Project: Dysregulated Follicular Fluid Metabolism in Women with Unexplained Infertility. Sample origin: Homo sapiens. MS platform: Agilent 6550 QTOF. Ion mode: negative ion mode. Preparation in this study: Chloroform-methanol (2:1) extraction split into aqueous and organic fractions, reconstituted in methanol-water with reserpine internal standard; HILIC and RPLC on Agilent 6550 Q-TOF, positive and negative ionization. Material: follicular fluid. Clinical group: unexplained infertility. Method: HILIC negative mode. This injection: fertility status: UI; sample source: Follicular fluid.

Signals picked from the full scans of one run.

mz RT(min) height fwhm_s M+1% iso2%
218.0466 12.17 8.0e2 20 - -
144.0449 12.17 8.0e2 41 - -
413.0118 12.17 6.8e2 14 - -
123.0085 12.17 6.8e2 53 - -
255.9935 12.17 4.9e2 18 - -
360.9714 12.17 4.6e2 8 - -
373.9020 12.17 3.3e2 29 - -
126.9040 12.21 1.1e3 187 - -
177.0171 12.21 1.1e3 13 - -
391.0001 12.21 8.1e2 85 - -
385.0053 12.21 7.7e2 44 - -
395.0077 12.21 6.3e2 27 - -
365.2697 12.21 5.4e2 22 - -
163.8407 12.21 3.9e2 8 - -
255.9893 12.21 3.1e2 12 - -
147.0062 12.24 1.0e3 25 - -
365.0021 12.24 8.7e2 11 - -
399.0060 12.24 7.7e2 17 - -
335.0356 12.24 6.0e2 27 - -
445.3318 12.24 4.2e2 23 - -
467.0160 12.24 3.1e2 9 - -
197.0038 12.26 9.9e2 26 - -
176.0128 12.26 8.4e2 30 - -
130.0874 12.26 8.1e2 22 - -
200.9996 12.26 7.3e2 19 - -
312.1708 12.26 6.7e2 29 - -
423.0105 12.26 4.4e2 13 - -
316.9956 12.28 9.9e2 7 - -
515.2880 12.28 8.6e2 39 - -
145.0108 12.28 7.1e2 36 - -
239.0122 12.28 6.9e2 14 - -
190.0172 12.28 5.1e2 12 - -
171.0755 12.28 3.9e2 7 - -
256.9941 12.29 1.2e3 31 - -
381.0018 12.29 9.5e2 23 - -
347.0043 12.29 9.1e2 13 - -
193.0870 12.29 4.3e2 7 - -
407.2820 12.29 3.4e2 10 - -
333.0592 12.31 1.3e3 34 - -
433.0144 12.31 6.8e2 12 - -
